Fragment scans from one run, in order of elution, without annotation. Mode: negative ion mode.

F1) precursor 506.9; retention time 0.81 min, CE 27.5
253.1	100

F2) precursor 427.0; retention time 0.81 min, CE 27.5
131.0	4
173.1	100

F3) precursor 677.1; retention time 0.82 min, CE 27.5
221.1	5
262.9	2
280.9	5
340.9	31
383.2	5
424.9	23
442.8	8
485.0	8
503.1	100

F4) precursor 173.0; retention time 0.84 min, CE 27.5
113.0	2
129.0	3
131.0	100
155.0	6
156.1	3
173.0	19

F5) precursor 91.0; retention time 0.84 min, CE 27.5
59.0	6
71.0	7
88.9	4
90.9	100

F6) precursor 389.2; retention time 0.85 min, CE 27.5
122.0	2
165.0	48
285.2	34
328.0	18
329.0	2
372.0	100

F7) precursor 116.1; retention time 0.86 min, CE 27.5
116.0	100

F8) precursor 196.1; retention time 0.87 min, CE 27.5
59.0	2
110.0	5
129.0	3
134.0	31
152.0	5
153.9	100
165.0	13
177.9	17

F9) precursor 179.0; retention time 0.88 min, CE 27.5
136.0	38
136.9	3
151.0	5
161.1	4
179.0	100

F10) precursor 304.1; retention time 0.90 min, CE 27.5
96.9	3
110.1	88
148.1	4
149.1	4
150.9	7
176.0	4
178.2	3
180.1	3
193.0	5
206.0	13
210.1	2
222.0	8
224.0	100
225.1	10
260.1	4

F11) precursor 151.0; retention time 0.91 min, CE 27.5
108.0	4
151.0	100

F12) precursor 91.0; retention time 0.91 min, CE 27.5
59.0	5
70.9	8
89.0	4
90.9	100

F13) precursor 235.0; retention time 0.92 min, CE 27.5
78.8	3
80.9	10
106.8	69
123.9	100
125.0	3
127.0	16
153.0	10
171.1	34
172.1	6
190.0	8
190.9	6
207.1	4
220.0	5
235.1	19

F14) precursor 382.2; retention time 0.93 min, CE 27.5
114.9	4
134.0	12
206.0	100
207.0	9
232.0	3
250.0	30
251.1	3
266.1	15
267.2	2
364.1	4

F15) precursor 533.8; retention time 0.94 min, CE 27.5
382.1	100

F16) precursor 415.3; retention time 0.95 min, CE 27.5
131.0	6
143.0	24
148.9	4
161.0	24
178.9	100
180.0	4
217.1	3
221.0	8
235.1	18
253.1	51
254.1	3
262.2	4
263.0	6
280.8	5
340.9	3
355.1	3

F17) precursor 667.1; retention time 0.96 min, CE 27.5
221.1	5
323.0	13
324.2	12
341.0	86
342.1	43
383.3	5
384.2	4
424.8	23
425.9	18
442.9	8
444.1	4
502.4	7
503.1	99
504.0	100
505.0	6
545.3	5
546.3	13
587.1	8
588.1	24
604.9	12
606.0	34
647.3	4

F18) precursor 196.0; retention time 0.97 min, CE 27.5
71.9	3
78.9	2
109.0	2
134.1	10
134.9	37
152.0	61
178.9	100

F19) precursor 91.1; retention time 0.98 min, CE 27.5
59.0	7
71.0	8
89.0	4
91.0	100

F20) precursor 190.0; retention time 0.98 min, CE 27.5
89.0	7
146.0	100

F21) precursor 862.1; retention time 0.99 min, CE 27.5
323.0	3
340.9	8
383.1	5
425.0	3
503.1	18
545.2	7
587.1	14
604.9	11
646.9	9
665.0	100
665.7	2
763.2	3

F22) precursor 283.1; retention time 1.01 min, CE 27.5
151.0	100
152.0	3

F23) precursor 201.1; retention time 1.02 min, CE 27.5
156.0	100

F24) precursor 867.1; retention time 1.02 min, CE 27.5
323.1	2
340.9	10
424.9	5
502.6	4
503.2	17
545.2	9
587.0	13
604.9	11
646.8	4
665.1	100

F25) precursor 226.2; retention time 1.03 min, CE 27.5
89.0	7
110.1	6
128.1	7
137.0	2
146.0	44
147.1	4
154.0	28
163.3	2
163.9	10
165.0	18
182.1	25
183.0	3
208.0	100
209.1	9

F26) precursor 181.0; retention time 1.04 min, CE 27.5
122.0	5
137.0	4
138.0	62
139.1	3
180.9	100

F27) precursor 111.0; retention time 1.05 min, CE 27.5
111.0	100

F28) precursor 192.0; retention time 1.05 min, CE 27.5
148.1	100

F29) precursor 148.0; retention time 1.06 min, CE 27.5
119.0	2
120.1	2
130.0	1
148.0	100

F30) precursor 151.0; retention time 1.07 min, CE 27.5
50.1	38
100.0	35
122.1	1
151.0	100

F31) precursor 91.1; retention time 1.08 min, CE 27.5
59.0	8
70.9	8
89.0	5
90.9	100

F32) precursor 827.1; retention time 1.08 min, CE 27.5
323.1	100
341.0	2
443.0	4
502.3	5
503.0	28
545.2	18
586.4	3
587.1	39
604.8	14
664.9	77
707.3	23
749.2	28
767.0	15
809.1	3

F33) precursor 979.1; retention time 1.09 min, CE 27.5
323.0	9
502.9	6
587.0	6
604.7	3
665.0	25
707.3	4
749.2	7
766.9	8
827.0	100
827.9	3
829.1	7

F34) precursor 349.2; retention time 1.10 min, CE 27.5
145.1	4
187.1	72
259.1	100
289.1	3
313.2	3
331.2	3

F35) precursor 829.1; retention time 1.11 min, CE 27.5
323.1	22
324.2	4
340.9	17
342.1	3
424.8	5
503.1	54
504.1	12
545.3	14
546.3	5
587.0	21
588.1	5
604.9	30
606.0	7
664.4	7
665.1	100
666.1	26
707.2	10
708.2	5
749.2	14
750.3	6
767.1	13
768.0	3

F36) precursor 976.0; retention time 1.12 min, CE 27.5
323.0	3
502.9	6
545.3	5
604.7	4
665.1	30
749.5	6
766.7	3
767.3	4
792.3	10
827.2	100

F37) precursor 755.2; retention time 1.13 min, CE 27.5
273.0	6
408.0	100
409.0	8
426.1	6
488.0	4
620.0	2

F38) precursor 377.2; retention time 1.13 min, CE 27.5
134.0	7
211.0	3
346.1	100
347.1	12

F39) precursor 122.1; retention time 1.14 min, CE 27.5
77.0	1
78.0	8
122.0	100

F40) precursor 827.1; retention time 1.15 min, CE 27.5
323.2	2
341.0	13
383.1	7
442.9	11
485.2	7
503.1	60
545.2	3
586.9	15
604.8	5
665.1	100
707.3	12
749.0	36
766.5	5
767.2	17

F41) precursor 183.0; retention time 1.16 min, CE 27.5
165.0	100

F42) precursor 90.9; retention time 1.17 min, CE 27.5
58.9	7
70.9	11
88.9	4
91.0	100

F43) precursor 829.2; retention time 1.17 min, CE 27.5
323.1	55
324.2	17
341.0	7
442.7	7
503.0	46
504.0	37
545.1	15
546.3	11
587.0	29
588.0	24
604.9	14
605.9	13
665.1	76
666.1	100
707.2	7
708.3	18
749.1	19
750.1	43
766.9	10
768.0	18
809.1	11
810.2	7

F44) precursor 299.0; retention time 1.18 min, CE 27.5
167.0	100
168.0	2

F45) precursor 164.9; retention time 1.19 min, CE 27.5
121.1	5
137.0	75
138.0	6
149.1	4
165.0	100

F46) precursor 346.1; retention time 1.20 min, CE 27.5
211.0	100

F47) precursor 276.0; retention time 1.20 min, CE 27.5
101.0	46
114.0	31
143.0	2
156.1	10
160.9	95
185.9	100
187.0	3
216.0	12
258.1	11

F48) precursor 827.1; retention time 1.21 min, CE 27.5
341.0	14
383.2	7
442.8	10
485.1	6
503.1	57
545.3	6
586.9	15
604.9	7
665.1	100
707.3	13
749.1	32
767.0	23

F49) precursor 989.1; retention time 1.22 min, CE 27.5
323.2	27
502.8	8
545.2	5
587.2	15
604.7	6
665.1	37
707.2	10
749.1	17
767.0	10
827.2	100
869.2	14
911.2	5
928.9	5
971.2	2

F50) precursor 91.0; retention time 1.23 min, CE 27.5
59.0	7
71.0	10
89.0	5
90.9	100

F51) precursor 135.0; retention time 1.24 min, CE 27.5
91.1	1
92.0	4
134.9	100

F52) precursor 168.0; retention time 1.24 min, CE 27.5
123.9	100
148.0	75
168.1	2

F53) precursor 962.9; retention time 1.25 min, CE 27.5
502.8	3
504.7	11
544.3	11
665.1	7
749.3	2
781.2	11
794.0	4
809.1	6
827.1	100
872.1	5
902.7	2

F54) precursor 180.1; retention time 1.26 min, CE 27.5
92.9	10
118.9	11
136.1	14
161.0	3
162.1	3
163.1	100
164.1	9
180.0	14

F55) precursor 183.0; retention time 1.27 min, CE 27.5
139.0	3
164.9	100

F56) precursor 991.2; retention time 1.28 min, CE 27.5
323.1	2
383.1	6
384.2	4
485.2	58
486.2	47
605.1	10
606.1	15
665.0	31
666.0	45
708.2	7
749.1	7
750.1	22
767.0	3
768.0	8
827.3	44
828.1	100
869.5	3
870.4	13
911.3	5
912.2	37
929.4	4
930.1	11

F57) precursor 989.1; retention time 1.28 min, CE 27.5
323.2	3
383.2	11
485.1	81
503.0	3
605.1	21
665.1	67
707.2	9
749.0	25
767.1	6
827.0	100
869.2	8
911.2	22
929.1	7

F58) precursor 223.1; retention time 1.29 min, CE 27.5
205.2	37
206.0	100

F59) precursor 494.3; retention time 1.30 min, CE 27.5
142.9	17
160.9	83
221.1	6
250.1	3
270.8	2
277.2	5
313.2	7
322.9	2
370.2	3
371.5	3
413.0	9
434.2	57
435.2	5
449.1	7
455.2	100
463.9	73
464.5	13
476.4	17
485.3	10

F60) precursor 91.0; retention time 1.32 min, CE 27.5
59.0	7
71.0	11
88.9	4
90.9	100

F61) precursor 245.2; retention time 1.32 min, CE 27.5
108.9	2
184.9	14
201.2	3
203.1	100
204.1	6
226.4	2
227.1	2
228.1	12

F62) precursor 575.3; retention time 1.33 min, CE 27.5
281.9	7
334.8	3
343.9	3
416.1	3
464.2	5
485.0	9
494.1	8
503.1	2
513.1	11
515.3	100
520.7	3
536.2	43
544.5	18
545.1	29
557.4	3

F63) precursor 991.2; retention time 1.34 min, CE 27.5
485.1	7
486.3	7
503.1	17
504.1	17
545.2	7
546.2	7
604.9	13
606.0	18
665.0	59
666.0	100
708.3	8
749.1	11
750.1	30
767.0	6
768.1	18
827.1	39
828.1	97
870.3	13
911.4	13
912.2	46
930.1	18
972.2	8

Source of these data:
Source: Rattus norvegicus
Mass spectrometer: Thermo Q Exactive Orbitrap
Run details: method: negative mode, reversed phase C18-PFP; material: brain tissue; chromatography: Reversed phase; ACE Excel 2 C18-PFP (100 x 2.1mm, 2um)
Data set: Cocaine administration and withdrawal
